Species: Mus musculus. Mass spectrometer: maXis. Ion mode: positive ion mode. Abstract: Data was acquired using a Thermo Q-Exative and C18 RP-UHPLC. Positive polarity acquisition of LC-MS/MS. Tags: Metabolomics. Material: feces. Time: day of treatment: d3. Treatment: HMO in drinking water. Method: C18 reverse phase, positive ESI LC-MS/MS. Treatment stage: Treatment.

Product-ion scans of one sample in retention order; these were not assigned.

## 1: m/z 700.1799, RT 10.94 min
697.470:91 696.749:83 679.476:65 549.381:61 489.339:100 467.317:58 460.317:77 447.307:62 433.290:57 402.272:82

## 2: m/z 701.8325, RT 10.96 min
701.833:100 496.338:2 491.331:2 467.320:2 447.306:2 438.300:3 431.292:3 409.275:3 380.254:2 375.248:2

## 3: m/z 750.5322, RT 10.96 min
750.533:100 708.225:4 702.505:5 702.162:10 701.828:6 701.493:10 489.339:4 467.313:4 447.307:4 388.252:5

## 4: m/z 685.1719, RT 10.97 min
679.479:91 563.389:61 525.367:59 496.348:88 467.818:68 467.324:88 447.305:95 438.299:77 409.278:100 380.261:91

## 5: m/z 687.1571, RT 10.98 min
687.158:100 685.470:5 621.434:2 563.393:2 505.349:3 447.308:3 438.303:3 409.277:2 389.265:3 175.139:2

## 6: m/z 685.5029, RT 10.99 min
679.478:60 621.436:79 525.368:51 505.349:62 496.349:72 467.320:75 447.307:100 438.301:61 409.278:84 389.264:63

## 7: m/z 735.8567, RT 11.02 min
735.855:100 688.165:5 687.491:13 687.156:10 686.820:6 505.361:4 482.835:3 467.317:6 424.281:3 389.268:4

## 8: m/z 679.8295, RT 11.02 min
525.372:45 496.846:42 496.343:42 467.318:48 447.307:100 438.807:51 438.300:96 409.281:68 389.263:44 380.758:45

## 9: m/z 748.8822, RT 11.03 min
702.501:68 702.161:62 701.834:71 701.497:100 533.353:58 504.340:90 496.848:62 475.319:70 438.796:61 409.280:83

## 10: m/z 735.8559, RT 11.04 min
735.857:100 709.494:4 687.830:6 687.485:12 687.157:11 686.818:8 525.369:3 505.353:3 482.330:6 371.253:3

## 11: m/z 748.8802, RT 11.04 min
746.935:52 701.834:77 701.500:100 563.398:58 467.321:54 446.302:61 437.789:55 417.281:59 409.278:94 371.751:54

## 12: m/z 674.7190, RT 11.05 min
674.719:100 621.442:29 475.316:26 447.307:24 421.276:22 409.277:22 389.268:23 373.246:25 175.141:31 158.968:24

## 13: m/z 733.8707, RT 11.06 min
688.153:20 687.829:34 687.485:58 687.161:96 686.823:100 481.821:18 453.305:27 438.309:17 366.244:25 175.139:25

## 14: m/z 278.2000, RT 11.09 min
233.141:71 218.118:71 205.108:48 203.094:32 192.098:36 191.094:100 179.091:46 178.085:46 117.075:59 91.056:50

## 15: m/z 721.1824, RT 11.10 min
721.182:100 701.489:5 685.491:5 563.387:6 518.365:5 468.323:7 438.796:5 417.279:5 351.248:5 175.138:5

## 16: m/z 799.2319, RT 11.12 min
799.233:100 751.530:11 751.201:9 750.881:12 750.542:12 720.838:11 687.157:10 403.261:12 273.207:9 158.966:11

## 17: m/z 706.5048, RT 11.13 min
706.504:100 703.021:10 688.156:12 687.491:18 687.159:32 686.903:12 686.825:33 621.431:19 599.406:10 496.849:12

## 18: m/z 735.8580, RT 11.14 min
735.859:100 687.818:3 687.497:6 687.158:3 686.827:5 505.347:4 482.332:4 467.325:5 438.307:4 389.258:4

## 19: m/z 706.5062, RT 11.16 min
706.507:100 703.507:5 687.160:15 686.819:9 562.384:5 467.330:6 438.796:4 438.306:6 379.250:4 157.133:5

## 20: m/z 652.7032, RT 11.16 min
652.703:100 596.366:29 568.891:17 511.351:17 476.308:17 454.293:19 389.269:17 340.244:17 315.195:20 158.971:17

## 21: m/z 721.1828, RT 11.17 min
721.183:100 665.466:2 496.344:2 489.336:2 438.304:2 433.291:2 431.302:2 409.785:2 409.283:2 117.096:2

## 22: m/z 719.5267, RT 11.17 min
563.397:61 525.373:71 496.852:68 496.349:86 489.337:67 447.309:76 433.292:92 431.292:100 409.287:91 175.142:76

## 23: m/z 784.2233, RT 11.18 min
784.225:100 781.861:11 736.533:13 736.201:23 735.841:24 535.356:11 468.304:20 439.294:14 438.300:14 175.137:12

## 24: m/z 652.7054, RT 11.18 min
652.703:100 606.908:16 561.881:15 532.636:16 527.382:16 526.364:20 460.292:16 459.985:17 445.343:15 343.236:16

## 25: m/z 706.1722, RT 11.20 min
706.171:100 686.825:6 679.481:6 554.894:5 505.351:7 467.327:6 447.312:6 409.283:6 389.266:4 380.256:5

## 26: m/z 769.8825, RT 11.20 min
769.880:100 721.177:26 720.851:24 563.392:9 533.351:9 505.345:6 487.343:6 475.316:5 417.265:6 366.242:8

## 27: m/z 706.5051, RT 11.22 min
706.506:100 679.487:3 554.394:2 467.834:2 467.323:4 447.305:2 438.301:3 389.268:3 380.256:3 313.207:3

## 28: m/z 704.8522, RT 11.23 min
679.484:80 621.435:66 496.348:100 467.324:68 447.303:96 438.804:57 438.303:63 389.265:63 380.253:55 175.140:56

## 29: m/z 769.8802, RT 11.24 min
769.881:100 721.852:9 721.517:5 721.179:10 518.358:4 505.346:4 482.332:4 453.814:4 388.261:4 186.126:5

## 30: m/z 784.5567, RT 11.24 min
784.558:100 735.850:11 706.497:16 706.176:14 497.334:9 468.306:14 351.244:17 314.198:10 186.126:10 158.976:10

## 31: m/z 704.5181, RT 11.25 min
679.480:63 496.346:86 467.823:78 467.320:100 447.308:72 438.803:99 438.303:92 409.283:75 389.266:68 117.095:83

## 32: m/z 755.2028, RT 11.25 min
755.205:100 707.499:14 707.177:21 706.840:33 706.501:42 706.169:28 603.416:12 482.332:13 424.292:19 409.281:13

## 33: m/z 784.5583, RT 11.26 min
784.558:100 721.537:7 706.502:9 706.187:8 584.394:6 525.862:7 525.365:7 330.722:7 295.205:7 175.167:7

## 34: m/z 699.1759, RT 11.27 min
525.363:38 496.854:55 467.821:34 467.329:62 438.306:34 409.780:37 409.279:100 389.260:35 380.262:41 313.207:33

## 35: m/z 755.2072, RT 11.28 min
755.207:100 707.502:7 707.176:6 706.845:13 706.502:14 706.177:15 496.348:6 467.323:7 409.277:6 395.270:6

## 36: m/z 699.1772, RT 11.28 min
621.435:36 554.389:48 505.350:37 496.347:41 467.822:36 467.325:49 447.303:63 438.303:100 409.280:39 380.260:45

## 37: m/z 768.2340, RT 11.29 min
722.212:52 721.848:60 721.527:77 721.184:95 720.846:100 706.152:51 475.327:65 467.323:48 417.286:53 409.302:60

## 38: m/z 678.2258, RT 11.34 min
678.223:100 675.234:23 558.033:16 511.394:15 497.333:24 474.336:15 445.179:22 374.253:21 115.080:15 99.086:16

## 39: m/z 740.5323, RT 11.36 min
740.533:100 721.171:11 707.654:8 576.405:8 554.878:9 489.838:9 460.312:9 437.205:13 409.790:8 279.165:8

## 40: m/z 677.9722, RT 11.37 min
677.973:100 500.342:26 435.295:30 433.284:27 427.166:35 402.295:28 391.247:28 373.247:39 267.179:28 195.121:26

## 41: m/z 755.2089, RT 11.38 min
755.206:100 707.188:6 706.839:6 706.508:13 706.172:12 473.328:3 438.304:3 424.291:4 409.287:4 117.094:4

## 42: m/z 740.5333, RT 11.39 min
740.532:100 737.028:5 736.764:7 505.351:5 489.841:6 467.330:5 447.315:5 433.286:5 409.284:5 157.109:6

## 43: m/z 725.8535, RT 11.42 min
725.856:100 707.175:6 706.175:21 583.904:7 563.383:6 447.307:7 389.268:6 233.182:7 193.021:6 101.099:7

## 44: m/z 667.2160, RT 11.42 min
667.218:100 591.404:18 584.392:16 570.377:16 545.389:18 472.723:16 416.785:16 389.268:20 219.815:18 158.972:24

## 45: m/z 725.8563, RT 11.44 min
725.855:100 707.196:5 706.496:15 679.478:6 496.349:12 467.331:15 436.291:5 389.266:6 380.258:5 117.097:6

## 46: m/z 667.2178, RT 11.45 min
667.217:100 623.453:16 548.363:26 474.819:17 409.282:17 401.271:16 361.926:19 360.735:16 226.961:19 117.097:16

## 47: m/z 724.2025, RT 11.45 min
721.182:80 689.484:55 525.866:50 438.301:100 409.280:80 389.263:79 313.210:51 215.158:82 186.136:53 117.097:72

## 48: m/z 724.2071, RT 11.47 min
721.195:60 505.353:58 496.346:100 467.328:48 447.320:42 438.802:55 438.311:59 437.308:45 389.263:79 117.094:55

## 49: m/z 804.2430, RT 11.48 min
804.244:100 798.666:35 798.568:37 755.582:35 740.533:33 725.879:48 555.367:44 329.258:47 186.133:33 177.126:35

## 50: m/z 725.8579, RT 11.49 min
725.858:100 505.351:3 496.354:2 447.312:3 438.803:3 438.300:3 409.281:4 389.266:2 351.236:2 117.098:3

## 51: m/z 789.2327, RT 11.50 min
789.231:100 741.524:18 741.208:18 740.873:38 740.520:18 473.179:14 461.878:15 438.803:17 359.239:16 175.146:14

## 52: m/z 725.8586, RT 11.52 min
725.858:100 679.482:2 505.348:2 496.849:3 496.347:3 467.331:2 447.309:6 438.305:3 409.281:5 117.100:3

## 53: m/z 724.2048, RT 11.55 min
679.481:55 496.353:54 467.322:68 447.308:44 438.306:100 409.282:53 389.263:52 380.262:45 215.153:50 186.134:42

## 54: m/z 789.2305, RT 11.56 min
789.235:100 741.205:5 740.866:10 740.534:16 740.191:8 726.179:5 725.858:10 273.208:6 252.169:6 176.016:6

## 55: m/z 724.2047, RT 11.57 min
679.482:72 621.444:67 563.397:74 505.353:73 496.347:71 467.326:89 447.311:100 409.281:99 389.269:65 117.095:78

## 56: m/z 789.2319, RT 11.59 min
789.237:100 775.846:9 742.228:10 740.530:14 725.514:11 533.874:9 532.362:11 453.296:9 365.261:9 80.951:11

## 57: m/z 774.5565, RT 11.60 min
774.558:100 726.866:15 726.529:9 726.191:25 725.869:23 725.855:26 725.514:27 704.236:8 598.428:9 419.270:8

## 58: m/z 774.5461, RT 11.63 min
774.547:100 726.518:10 726.184:10 725.841:21 725.510:5 453.811:4 419.272:4 389.261:4 371.257:5 366.246:5

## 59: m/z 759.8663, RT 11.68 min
759.865:100 740.510:11 427.162:11 371.235:12 284.982:10 244.169:11 221.007:16 157.115:13 115.078:16 108.092:10

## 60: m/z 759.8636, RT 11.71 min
759.866:100 665.459:6 625.407:5 547.377:7 489.326:6 438.790:6 433.285:7 431.289:9 430.798:6 158.127:6

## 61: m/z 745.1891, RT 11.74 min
745.190:100 725.851:12 725.507:15 621.420:9 496.338:10 467.825:11 380.248:9 351.233:12 117.097:18 80.063:9

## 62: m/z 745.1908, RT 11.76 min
745.190:100 725.834:7 725.515:6 525.360:7 496.332:8 447.297:9 445.273:7 439.294:7 409.275:13 380.254:8

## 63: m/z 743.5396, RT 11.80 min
563.384:35 554.877:58 554.384:46 525.860:59 525.359:100 496.347:39 447.301:52 438.798:59 409.274:53 331.225:37

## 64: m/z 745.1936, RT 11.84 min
745.195:100 563.389:3 525.861:4 496.848:2 496.342:3 447.310:3 438.299:5 409.775:4 380.256:3 342.234:3

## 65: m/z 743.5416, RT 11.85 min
679.483:57 525.362:77 496.347:55 467.821:71 467.322:67 448.307:70 447.303:62 438.298:56 409.279:100 117.097:51

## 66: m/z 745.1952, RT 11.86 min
745.194:100 524.344:3 505.343:4 496.338:3 467.821:4 447.303:4 438.300:5 409.273:3 380.254:5 175.139:4

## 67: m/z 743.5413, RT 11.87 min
740.756:62 737.514:51 622.431:89 496.841:55 467.319:78 447.302:58 438.299:100 409.275:76 380.261:62 158.971:55

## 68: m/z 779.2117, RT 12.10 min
779.215:100 699.713:16 692.459:14 576.369:15 460.303:21 431.297:16 380.252:21 373.737:14 335.204:15 322.218:15

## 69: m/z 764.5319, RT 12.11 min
764.530:100 744.870:9 525.354:11 517.372:9 496.861:11 496.337:12 439.289:10 438.784:11 438.285:21 215.147:13

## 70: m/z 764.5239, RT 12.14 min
764.520:100 738.492:8 554.372:7 496.347:11 467.327:8 448.295:7 438.283:13 409.774:10 409.277:8 175.132:7

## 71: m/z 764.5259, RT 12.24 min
764.523:100 679.455:5 506.339:4 495.824:4 467.311:4 447.291:4 438.282:8 409.267:5 351.728:4 313.192:6

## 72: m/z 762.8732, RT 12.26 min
583.397:38 554.366:48 496.328:58 467.305:100 447.297:50 438.781:47 438.285:68 409.262:66 331.208:38 175.135:47

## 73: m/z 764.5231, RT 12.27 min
764.522:100 732.733:3 621.422:4 496.324:8 467.808:4 467.310:4 447.293:6 389.253:3 342.718:5 233.179:4

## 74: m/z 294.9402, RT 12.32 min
211.945:14 206.976:13 191.108:11 158.966:34 135.971:40 133.976:30 117.961:53 115.964:100 90.984:12 76.932:13

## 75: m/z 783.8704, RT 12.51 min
783.869:100 612.901:15 525.343:32 496.838:15 496.330:18 447.285:18 441.965:13 380.246:20 302.200:14 186.128:16

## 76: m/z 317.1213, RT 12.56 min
317.120:100 253.859:22 241.021:17 229.159:16 229.129:16 173.096:19 158.966:20 151.941:17 150.092:18 120.986:28

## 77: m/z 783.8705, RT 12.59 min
783.872:100 782.331:12 737.503:15 662.443:12 641.455:11 563.372:11 525.348:15 438.789:11 438.284:18 215.140:13

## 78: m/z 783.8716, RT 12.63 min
783.866:100 738.507:9 583.394:7 525.347:11 496.312:9 468.318:8 409.269:11 389.277:8 157.103:8 117.092:8

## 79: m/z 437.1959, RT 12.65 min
437.193:100 435.324:15 373.170:12 339.071:11 233.071:12 172.117:12 163.007:12 158.964:26 151.110:12 145.019:12

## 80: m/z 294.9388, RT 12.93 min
254.284:15 247.965:14 167.993:12 149.956:14 133.976:27 119.958:26 117.962:48 116.974:13 115.965:100 83.091:13

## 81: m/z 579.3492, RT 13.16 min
579.355:100 417.221:12 360.344:12 327.232:27 253.117:12 235.029:13 227.088:11 227.004:12 218.989:11 90.980:14

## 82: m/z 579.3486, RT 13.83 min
579.348:100 327.229:19 307.061:14 235.003:11 228.089:12 149.042:13 148.000:11 117.033:12 97.102:17 90.976:12

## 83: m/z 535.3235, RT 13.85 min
535.322:100 493.322:12 493.141:12 448.714:12 341.204:11 301.212:22 231.068:11 190.024:11 163.000:11 90.974:12
